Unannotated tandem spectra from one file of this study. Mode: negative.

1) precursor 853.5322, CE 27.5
(617.4424, 9) (342.2368, 9) (341.2332, 100) (309.2066, 9) (294.2153, 7) (293.2123, 85) (289.1809, 8) (253.0927, 30) (243.1596, 9) (225.1492, 18) (197.1175, 8) (193.1225, 12) (171.1019, 9) (97.0647, 9)

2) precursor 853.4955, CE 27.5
(341.2336, 13) (309.2070, 74) (307.1916, 47) (293.2131, 23) (291.1965, 34) (289.1814, 58) (253.0932, 34) (245.1912, 15) (211.1332, 19) (209.1176, 28) (197.1178, 100) (111.0804, 16) (101.0234, 14) (71.0125, 18)

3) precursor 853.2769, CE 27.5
(193.0864, 25) (178.0627, 17) (163.0756, 100) (163.0392, 19) (149.0553, 4) (148.0521, 96) (71.0125, 5)

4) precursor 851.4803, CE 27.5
(323.1868, 39) (309.2073, 100) (305.1760, 31) (293.2130, 28) (291.1967, 77) (253.0927, 40) (213.1129, 32) (155.1068, 20) (125.0960, 24) (113.0235, 19) (97.0284, 18) (85.0281, 17) (71.0126, 28) (59.0126, 17)

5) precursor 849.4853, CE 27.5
(849.4857, 100) (397.1353, 5) (256.2373, 4) (255.2328, 52) (213.1124, 5) (169.1225, 46) (151.1120, 11) (113.0232, 5) (101.0233, 9) (97.0644, 5) (89.0231, 10) (85.0283, 5) (71.0126, 16) (59.0126, 16)

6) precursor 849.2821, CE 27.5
(432.1012, 8) (431.0983, 97) (285.0402, 55) (284.0327, 44) (255.0296, 43) (227.0346, 32) (161.0448, 13) (149.0446, 7) (113.0234, 11) (101.0232, 30) (83.0126, 9) (73.0282, 26) (71.0125, 22) (59.0125, 100)

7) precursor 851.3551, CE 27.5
(480.2173, 9) (479.2133, 100) (209.0815, 6) (113.0233, 18) (101.0233, 5) (99.0077, 7) (87.0075, 4) (85.0283, 19) (75.0075, 17) (71.0126, 15) (59.0125, 7)

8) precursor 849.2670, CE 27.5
(849.2665, 19) (669.2031, 20) (445.0980, 6) (169.0133, 100) (168.0056, 6) (125.0234, 69) (59.0125, 7)

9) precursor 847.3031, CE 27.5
(315.1805, 13) (283.0610, 23) (268.0374, 11) (125.0233, 6) (113.0232, 6) (101.0233, 8) (85.0283, 6) (73.0279, 4) (71.0126, 12) (59.0125, 100)

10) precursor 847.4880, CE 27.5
(847.4880, 81) (225.0070, 22) (164.9856, 13) (152.9857, 6) (148.9905, 6) (134.9748, 8) (122.9744, 5) (106.9797, 6) (94.9796, 17) (85.0282, 7) (80.9640, 100) (79.9563, 21) (78.9847, 7) (71.0126, 10)

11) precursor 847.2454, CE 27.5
(435.1091, 10) (341.0662, 8) (289.0718, 16) (164.0790, 4) (163.0756, 95) (149.0554, 4) (148.0520, 100) (145.0289, 5) (137.0236, 4) (125.0230, 5) (59.0125, 5)

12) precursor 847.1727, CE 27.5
(302.0386, 7) (301.0352, 100) (298.0804, 6) (297.0767, 77) (282.0533, 51) (267.0297, 4) (254.0581, 11) (239.0345, 16) (178.9979, 16) (151.0027, 39) (121.0284, 10) (107.0127, 12) (83.0125, 5) (65.0019, 8)

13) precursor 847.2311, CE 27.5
(461.0727, 34) (286.0439, 9) (285.0406, 100) (257.0457, 9) (229.0493, 10) (175.0240, 6) (113.0234, 14) (85.0283, 11) (71.0125, 9) (59.0125, 8)

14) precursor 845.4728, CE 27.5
(845.4739, 100) (691.4870, 7) (633.6265, 6) (505.1092, 6) (454.8742, 6) (225.0076, 12) (164.9853, 11) (94.9799, 15) (80.9640, 68) (79.9558, 12) (78.9847, 7) (71.0124, 9)

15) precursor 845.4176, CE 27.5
(786.3992, 18) (785.3969, 100) (405.2646, 28) (397.1342, 30) (387.2552, 15) (293.2126, 54) (171.1017, 47) (125.0236, 13) (101.0235, 18) (89.0232, 23) (88.9868, 68) (71.0125, 31) (60.9918, 11) (59.0126, 38)

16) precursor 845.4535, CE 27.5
(415.1450, 13) (397.1351, 36) (294.2145, 9) (293.2122, 100) (195.1391, 6) (171.1018, 83) (125.0235, 7) (113.0231, 7) (101.0231, 10) (89.0232, 13) (88.9867, 8) (71.0126, 16) (61.9871, 10) (59.0126, 15)

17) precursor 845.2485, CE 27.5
(271.0974, 5) (269.0279, 6) (257.0795, 9) (245.0792, 17) (225.0376, 22) (164.0789, 4) (163.0755, 91) (148.0520, 100) (133.0649, 6) (113.0233, 12) (85.0282, 6) (71.0125, 9) (59.0125, 10)

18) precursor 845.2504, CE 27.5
(442.0877, 5) (441.1725, 7) (441.0825, 54) (289.0719, 40) (271.0614, 5) (245.0822, 7) (203.0706, 4) (193.0135, 4) (169.0134, 100) (151.0393, 4) (137.0235, 7) (125.0234, 60) (109.0284, 7)

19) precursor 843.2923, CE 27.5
(843.2919, 20) (663.2300, 29) (619.2397, 16) (457.1351, 14) (439.1246, 12) (223.0967, 5) (179.1070, 8) (163.0392, 60) (125.0230, 5) (119.0491, 100) (89.0234, 4) (72.9918, 17) (71.0125, 9) (59.0125, 12)

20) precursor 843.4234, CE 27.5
(843.4227, 100) (125.0234, 11) (113.0234, 32) (101.0233, 10) (99.0076, 13) (96.9589, 77) (89.0232, 10) (87.0075, 12) (85.0283, 38) (75.0075, 33) (73.0282, 6) (72.9919, 9) (71.0126, 41) (59.0125, 22)

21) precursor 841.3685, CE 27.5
(116.9274, 100) (99.9246, 11)

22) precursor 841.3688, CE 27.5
(117.9277, 4) (117.0182, 4) (116.9275, 100) (99.9247, 11)

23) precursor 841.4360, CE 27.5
(841.4296, 27) (445.2056, 18) (327.2172, 97) (309.2057, 16) (253.0921, 38) (235.0820, 19) (227.1282, 29) (209.1174, 100) (169.0132, 21) (125.0232, 55) (121.0286, 19) (116.9275, 39) (85.0283, 20) (71.0124, 31)

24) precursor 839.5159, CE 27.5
(309.2072, 12) (293.2123, 14) (292.2003, 8) (291.1967, 100) (253.0926, 6) (211.1334, 43) (185.1177, 8) (171.1018, 12) (125.0962, 4) (121.1013, 4)

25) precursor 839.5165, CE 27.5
(328.2213, 6) (327.2177, 75) (309.2067, 7) (294.2156, 8) (293.2125, 100) (253.0930, 30) (235.0823, 6) (229.1442, 11) (223.1335, 6) (211.1335, 16) (195.1385, 7) (171.1021, 12) (71.0125, 6) (59.0125, 6)

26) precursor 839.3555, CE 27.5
(468.2170, 9) (467.2134, 100) (191.0194, 4) (113.0233, 20) (101.0232, 5) (99.0077, 6) (87.0075, 5) (85.0283, 29) (75.0075, 19) (71.0126, 13) (59.0126, 7)

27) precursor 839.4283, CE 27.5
(437.2383, 7) (315.1812, 10) (161.0445, 4) (101.0232, 7) (85.0283, 6) (73.0282, 5) (71.0125, 14) (59.0125, 100)

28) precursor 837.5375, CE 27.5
(324.2261, 8) (323.2227, 100) (309.2071, 23) (305.2120, 9) (291.1967, 26) (277.2173, 28) (273.1862, 7) (253.0926, 11) (211.1335, 14) (197.1180, 10) (177.1281, 4) (171.1019, 24) (137.0963, 12) (119.0856, 7)

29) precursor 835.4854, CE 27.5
(309.2071, 42) (307.1923, 5) (291.1967, 16) (290.1844, 7) (289.1810, 100) (253.0926, 16) (211.1333, 5) (197.1177, 29) (111.0805, 6) (109.0648, 7) (82.9530, 5) (71.0125, 4) (61.9870, 6) (59.0125, 7)

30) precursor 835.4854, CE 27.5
(309.2072, 43) (307.1910, 5) (291.1966, 15) (290.1844, 7) (289.1810, 100) (253.0926, 14) (211.1338, 5) (197.1177, 33) (111.0804, 7) (109.0648, 9) (82.9529, 5) (71.0126, 5) (61.9870, 5) (59.0125, 6)

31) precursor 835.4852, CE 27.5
(309.2071, 100) (307.1915, 81) (291.1967, 31) (289.1809, 82) (279.2329, 25) (277.2172, 19) (263.2015, 13) (253.0926, 40) (245.1907, 15) (209.1178, 23) (197.1176, 90) (111.0804, 16) (71.0125, 15) (59.0125, 19)

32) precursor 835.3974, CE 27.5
(415.1457, 5) (397.1352, 18) (227.1285, 14) (210.1211, 5) (209.1177, 100) (163.1121, 5) (101.0232, 6) (89.0232, 7) (83.0490, 5) (71.0126, 8) (59.0125, 9)

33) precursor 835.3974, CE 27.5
(835.3966, 13) (397.1345, 30) (227.1284, 36) (225.1128, 24) (211.1334, 60) (209.1178, 53) (207.1020, 21) (201.1126, 12) (199.1333, 16) (101.0233, 19) (89.0232, 22) (71.0126, 100) (61.9870, 32) (59.0125, 27)

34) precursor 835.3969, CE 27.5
(415.1460, 6) (397.1350, 18) (227.1286, 16) (210.1213, 5) (209.1178, 100) (163.1121, 4) (101.0232, 6) (89.0232, 8) (83.0490, 5) (71.0126, 9) (59.0126, 10)

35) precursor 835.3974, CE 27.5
(415.1450, 5) (397.1349, 18) (227.1284, 16) (210.1212, 6) (209.1177, 100) (163.1118, 5) (101.0233, 6) (89.0231, 7) (83.0489, 5) (71.0125, 8) (59.0125, 10)

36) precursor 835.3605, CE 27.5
(445.0981, 4) (373.1856, 8) (331.1758, 4) (169.0135, 13) (125.0232, 14) (113.0233, 5) (101.0232, 5) (85.0281, 4) (71.0125, 9) (59.0125, 100)

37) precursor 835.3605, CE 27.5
(445.0981, 4) (373.1856, 8) (331.1758, 4) (169.0135, 13) (125.0232, 14) (113.0233, 5) (101.0232, 5) (85.0281, 4) (71.0125, 9) (59.0125, 100)

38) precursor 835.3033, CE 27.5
(791.3126, 53) (583.2389, 71) (469.2078, 28) (207.0658, 31) (203.1439, 11) (193.0499, 11) (113.0235, 27) (111.0443, 12) (101.0234, 12) (85.0282, 18) (73.0282, 8) (72.9918, 100) (71.0125, 30) (59.0125, 46)

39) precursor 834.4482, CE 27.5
(61.9870, 100)

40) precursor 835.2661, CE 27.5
(478.1434, 9) (477.1401, 100) (357.1187, 5) (313.0564, 11) (209.1178, 5) (195.0657, 12) (169.0134, 40) (151.0755, 4) (151.0027, 6) (148.0520, 12) (125.0234, 32) (123.0078, 7) (107.0128, 5)

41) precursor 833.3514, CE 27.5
(713.3079, 27) (453.0931, 23) (435.0810, 13) (415.1458, 9) (397.1353, 34) (277.2173, 20) (157.0115, 9) (156.9900, 32) (125.0235, 7) (96.9589, 11) (78.9576, 23) (75.0074, 24) (71.0125, 14) (59.0125, 100)

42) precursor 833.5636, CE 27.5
(328.2208, 7) (327.2176, 100) (229.1441, 10) (211.1334, 15) (209.1178, 6) (171.1019, 16) (85.0282, 6)

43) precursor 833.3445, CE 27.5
(372.1381, 4) (371.1347, 48) (285.0403, 5) (251.0913, 9) (233.0817, 29) (210.0846, 7) (209.0814, 100) (165.0913, 35) (125.0597, 4) (125.0237, 9) (81.0334, 5) (71.0125, 4) (59.0125, 6)

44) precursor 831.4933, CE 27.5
(831.4935, 100) (225.0071, 24) (206.9957, 4) (164.9855, 15) (152.9857, 6) (148.9904, 8) (134.9746, 6) (122.9749, 4) (106.9798, 4) (94.9796, 17) (80.9639, 77) (79.9561, 32) (78.9847, 8) (71.0125, 8)

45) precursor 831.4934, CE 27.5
(831.4933, 100) (225.0070, 22) (164.9853, 12) (152.9853, 7) (148.9906, 7) (134.9748, 5) (125.0235, 4) (122.9748, 4) (106.9798, 4) (94.9796, 19) (80.9639, 76) (79.9561, 31) (78.9847, 7) (71.0125, 9)

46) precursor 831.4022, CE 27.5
(831.3998, 100) (397.1364, 13) (223.1334, 44) (209.1176, 12) (183.1383, 70) (165.1275, 8) (125.0233, 13) (113.0235, 10) (101.0233, 15) (89.0232, 21) (85.0283, 12) (71.0125, 23) (61.9870, 9) (59.0125, 30)

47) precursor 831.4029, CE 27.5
(415.1459, 10) (397.1351, 37) (227.1284, 15) (223.1335, 63) (209.1178, 100) (205.1228, 6) (195.1384, 6) (125.0235, 7) (113.0235, 6) (101.0234, 12) (89.0232, 15) (83.0491, 6) (71.0126, 15) (59.0126, 19)

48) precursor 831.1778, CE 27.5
(297.0765, 12) (286.0438, 7) (285.0402, 100) (282.0532, 7) (151.0027, 5) (133.0284, 13)

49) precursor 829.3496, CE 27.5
(413.2174, 8) (371.1351, 12) (210.0848, 5) (209.0814, 100) (177.0185, 5) (165.0913, 17) (152.0105, 8) (125.0233, 11) (101.0231, 5) (71.0126, 7) (59.0125, 93)

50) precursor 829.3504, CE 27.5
(413.2182, 14) (371.2073, 9) (371.1353, 10) (353.1969, 5) (209.0814, 100) (165.0913, 17) (125.0234, 5) (113.0234, 4) (101.0233, 7) (85.0283, 5) (71.0126, 8) (59.0125, 89)

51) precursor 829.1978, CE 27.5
(577.1343, 21) (451.1037, 14) (425.0880, 38) (407.0774, 40) (289.0720, 53) (287.0561, 12) (207.0656, 38) (165.0547, 85) (161.0235, 22) (147.0442, 100) (137.0233, 21) (125.0233, 98) (109.0285, 13) (59.0125, 44)

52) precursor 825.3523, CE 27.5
(399.1629, 43) (397.1841, 100) (381.1527, 43) (379.1740, 25) (355.1735, 48) (337.1633, 45) (193.1203, 28) (183.0267, 85) (166.9954, 23) (112.0154, 27) (101.0232, 25) (83.0127, 30) (71.0125, 45) (59.0125, 22)

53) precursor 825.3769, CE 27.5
(440.1851, 7) (439.1820, 100) (191.0346, 7) (176.0109, 7) (169.0133, 4) (125.0234, 8) (113.0233, 16) (101.0233, 4) (99.0075, 5) (87.0077, 4) (85.0283, 17) (75.0075, 13) (71.0125, 12) (59.0125, 5)

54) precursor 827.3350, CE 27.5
(371.1348, 10) (289.0724, 5) (210.0851, 5) (209.0815, 100) (165.0913, 20) (161.0449, 6) (125.0235, 18) (113.0234, 7) (101.0233, 19) (85.0283, 5) (83.0126, 9) (73.0283, 22) (71.0126, 22) (59.0125, 49)

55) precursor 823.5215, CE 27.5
(327.2177, 80) (309.2072, 20) (295.2279, 12) (291.1970, 9) (277.2172, 100) (253.0928, 31) (235.0819, 15) (229.1444, 11) (211.1336, 18) (171.1018, 15) (141.0160, 26) (101.0232, 11) (71.0125, 10) (59.0125, 56)

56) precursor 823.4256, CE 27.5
(823.4214, 26) (445.2067, 10) (310.2091, 9) (309.2079, 62) (291.1965, 16) (253.0930, 16) (227.1288, 20) (211.1338, 9) (209.1178, 100) (197.1177, 19) (169.0141, 9) (125.0235, 21) (101.0234, 9) (61.9872, 13)

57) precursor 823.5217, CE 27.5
(309.2071, 39) (309.1704, 9) (291.1967, 92) (277.2181, 13) (247.2070, 7) (209.1177, 100) (195.1380, 9) (191.1068, 15) (181.1226, 27) (179.1075, 10) (165.1279, 20) (151.1120, 22) (111.0805, 14) (71.0126, 8)

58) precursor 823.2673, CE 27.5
(164.0789, 5) (163.0756, 99) (149.0554, 5) (148.0520, 100)

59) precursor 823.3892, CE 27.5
(293.2123, 11) (253.0928, 14) (227.1291, 18) (225.1130, 16) (209.1177, 100) (207.1018, 14) (199.0966, 12) (171.1018, 14) (169.0134, 13) (125.0233, 25) (96.9589, 16) (82.9529, 95) (71.0126, 26) (59.0125, 12)

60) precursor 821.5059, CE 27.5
(310.2098, 5) (309.2071, 52) (294.2156, 9) (293.2123, 100) (291.1967, 13) (275.2014, 5) (253.0927, 30) (223.1332, 6) (211.1334, 6) (197.1177, 37) (195.1383, 7) (111.0805, 7) (101.0232, 5) (71.0126, 5)

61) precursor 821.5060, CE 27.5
(310.2104, 5) (309.2068, 67) (294.2163, 10) (293.2123, 100) (291.1965, 22) (275.2014, 6) (253.0926, 29) (223.1331, 9) (195.1389, 15) (101.0232, 6) (78.9577, 7) (71.0125, 7) (59.0125, 6)

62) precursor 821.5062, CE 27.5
(294.2153, 11) (293.2124, 100) (291.1967, 49) (275.2015, 9) (253.0929, 20) (223.1337, 6) (211.1336, 67) (195.1379, 10) (171.1019, 14) (141.0159, 10) (96.9590, 7) (71.0125, 7) (61.9870, 34) (59.0125, 25)

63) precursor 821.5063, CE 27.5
(310.2107, 5) (309.2071, 58) (294.2155, 8) (293.2123, 100) (291.1967, 28) (275.2017, 8) (253.0928, 25) (223.1337, 7) (211.1335, 5) (197.1177, 19) (195.1384, 8) (101.0233, 5) (71.0126, 5) (59.0125, 6)

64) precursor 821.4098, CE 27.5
(821.4100, 11) (397.1341, 12) (209.1172, 24) (169.0134, 8) (145.0497, 20) (145.0135, 14) (144.0656, 16) (125.0238, 10) (101.0233, 7) (83.0490, 11) (80.9641, 8) (71.0125, 14) (61.9871, 100) (59.0125, 16)

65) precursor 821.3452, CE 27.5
(464.2218, 8) (463.2184, 100) (357.1194, 11) (253.0921, 4) (227.1282, 4) (219.0658, 7) (195.0656, 35) (183.1383, 63) (165.1277, 5) (151.0756, 16) (101.0233, 4) (71.0125, 4) (59.0125, 5)

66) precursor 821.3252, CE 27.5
(789.3001, 26) (746.3140, 19) (745.3094, 100) (583.2543, 16) (565.2455, 31) (467.1314, 15) (423.1410, 27) (313.0832, 40) (285.0881, 34) (261.0873, 16) (260.0790, 21) (244.0618, 16) (243.0772, 23) (134.0602, 41)

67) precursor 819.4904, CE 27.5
(819.4905, 100) (293.2129, 29) (277.2182, 9) (223.1334, 6) (195.1379, 7) (113.0233, 18) (99.0077, 10) (87.0074, 6) (85.0284, 18) (75.0076, 16) (72.9919, 6) (71.0125, 17) (69.9482, 7) (59.0125, 9)

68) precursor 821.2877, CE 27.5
(777.2966, 35) (601.2501, 93) (583.2404, 33) (193.0498, 45) (175.0394, 22) (160.0155, 26) (134.0363, 100) (113.0233, 14) (101.0232, 14) (99.0075, 14) (85.0283, 13) (72.9918, 54) (71.0126, 30) (59.0125, 39)

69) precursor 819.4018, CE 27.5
(415.1461, 9) (397.1349, 35) (227.1285, 14) (211.1334, 88) (210.1210, 5) (209.1177, 100) (183.1386, 7) (125.0233, 7) (113.0233, 8) (101.0233, 12) (89.0231, 14) (83.0490, 6) (71.0125, 19) (59.0125, 19)

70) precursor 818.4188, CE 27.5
(61.9871, 100)

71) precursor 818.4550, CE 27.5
(307.1911, 4) (293.2121, 7) (289.1810, 4) (61.9870, 100)

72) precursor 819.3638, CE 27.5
(397.1360, 9) (371.1348, 48) (251.0916, 8) (233.0816, 27) (211.1335, 18) (209.1168, 23) (209.0814, 100) (165.0913, 37) (125.0600, 7) (125.0234, 13) (96.9590, 6) (81.0334, 7) (71.0126, 10) (59.0125, 14)

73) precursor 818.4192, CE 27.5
(61.9870, 100)

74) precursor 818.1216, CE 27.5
(478.0707, 6) (477.0674, 57) (302.0399, 7) (301.0354, 100) (300.0285, 5) (255.0297, 6) (178.9978, 15) (163.0028, 5) (151.0028, 31) (121.0283, 7) (109.0285, 6) (107.0127, 10)

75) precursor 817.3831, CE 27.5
(437.1271, 4) (397.1351, 12) (359.2201, 4) (277.2170, 5) (141.0160, 57) (61.9870, 27) (59.0125, 100)

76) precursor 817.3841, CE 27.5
(397.1351, 13) (359.2204, 5) (277.2172, 7) (141.0161, 52) (61.9871, 12) (59.0126, 100)

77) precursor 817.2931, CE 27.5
(577.2075, 18) (417.1558, 16) (181.0499, 33) (177.0549, 64) (166.0263, 28) (162.0314, 82) (161.0451, 12) (113.0233, 21) (101.0232, 62) (85.0283, 12) (83.0126, 21) (73.0282, 61) (71.0126, 51) (59.0125, 100)

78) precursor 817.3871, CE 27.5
(415.1459, 5) (397.1353, 21) (227.1287, 8) (210.1213, 5) (209.1178, 100) (125.0234, 5) (113.0233, 5) (101.0233, 9) (89.0232, 10) (83.0490, 4) (71.0126, 12) (59.0125, 14)

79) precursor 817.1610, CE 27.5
(302.0383, 4) (301.0352, 59) (285.0411, 12) (268.0686, 7) (267.0661, 100) (252.0425, 52) (223.0399, 4) (178.9977, 10) (151.0027, 24) (121.0287, 7) (107.0129, 7) (65.0018, 5) (59.0125, 5)

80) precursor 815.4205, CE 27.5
(815.4136, 13) (797.4097, 39) (726.3929, 12) (725.3878, 72) (277.2174, 36) (255.2326, 56) (241.0118, 55) (225.1128, 10) (209.1177, 65) (201.1124, 9) (171.1018, 73) (152.9949, 28) (96.9684, 26) (78.9578, 100)

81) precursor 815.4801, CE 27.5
(725.3853, 10) (278.2200, 5) (277.2172, 71) (255.2328, 8) (253.0919, 8) (241.0112, 6) (235.0817, 4) (227.1287, 12) (210.1208, 5) (209.1178, 100) (171.1018, 11) (83.0490, 5) (78.9576, 13) (59.0125, 5)

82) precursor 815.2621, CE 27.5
(815.2607, 69) (315.1239, 100) (300.1003, 43) (285.0768, 50) (270.0532, 19) (269.0819, 50) (164.0470, 11) (149.0236, 12) (125.0235, 28) (113.0235, 17) (99.0077, 12) (85.0283, 20) (75.0076, 22) (71.0126, 21)

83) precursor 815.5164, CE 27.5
(815.5165, 100) (327.2175, 7) (256.2358, 4) (255.2327, 58) (229.1451, 4) (211.1329, 5) (171.1024, 8) (113.0234, 15) (99.0076, 8) (87.0076, 5) (85.0284, 21) (75.0075, 15) (71.0125, 12) (59.0125, 11)

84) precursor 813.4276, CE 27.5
(89.0232, 13) (88.9868, 100) (60.9918, 19)

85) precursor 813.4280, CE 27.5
(307.1917, 28) (289.1816, 26) (253.0927, 12) (227.1288, 17) (223.1340, 24) (209.1177, 100) (169.0137, 14) (163.1119, 9) (125.0237, 22) (116.9273, 18) (101.0233, 10) (71.0125, 10) (61.9870, 14) (59.0126, 11)

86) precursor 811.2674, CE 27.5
(559.2021, 42) (517.1927, 100) (497.2041, 38) (309.0823, 35) (267.0721, 78) (249.0612, 26) (163.0755, 27) (163.0393, 37) (119.0492, 71) (113.0234, 65) (85.0283, 52) (75.0074, 25) (71.0126, 43) (59.0125, 98)

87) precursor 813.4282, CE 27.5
(89.0231, 13) (88.9868, 100) (60.9918, 19)

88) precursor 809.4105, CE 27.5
(809.4132, 27) (563.3063, 11) (445.2068, 11) (327.2179, 87) (309.2067, 19) (253.0921, 29) (235.0814, 18) (227.1290, 28) (211.1329, 10) (209.1179, 100) (171.1019, 20) (125.0234, 15) (71.0127, 9) (59.0126, 11)

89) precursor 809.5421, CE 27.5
(296.2309, 8) (295.2279, 100) (277.2173, 42) (171.1019, 20)

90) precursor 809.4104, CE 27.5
(809.3995, 36) (309.2074, 90) (291.1967, 23) (253.0932, 51) (235.0817, 19) (227.1279, 25) (211.1335, 15) (210.1206, 12) (209.1177, 100) (201.1128, 63) (197.1184, 28) (125.0233, 23) (116.9274, 23) (96.9588, 29)

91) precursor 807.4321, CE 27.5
(807.4250, 37) (309.2067, 37) (293.2131, 25) (291.1956, 32) (253.0934, 34) (211.1332, 80) (209.1179, 38) (171.1013, 41) (169.0132, 61) (152.9958, 25) (125.0235, 100) (78.9578, 56) (71.0127, 32) (59.0125, 29)

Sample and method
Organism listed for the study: Indigofera bungeana
MS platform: Q Exactive
Dataset: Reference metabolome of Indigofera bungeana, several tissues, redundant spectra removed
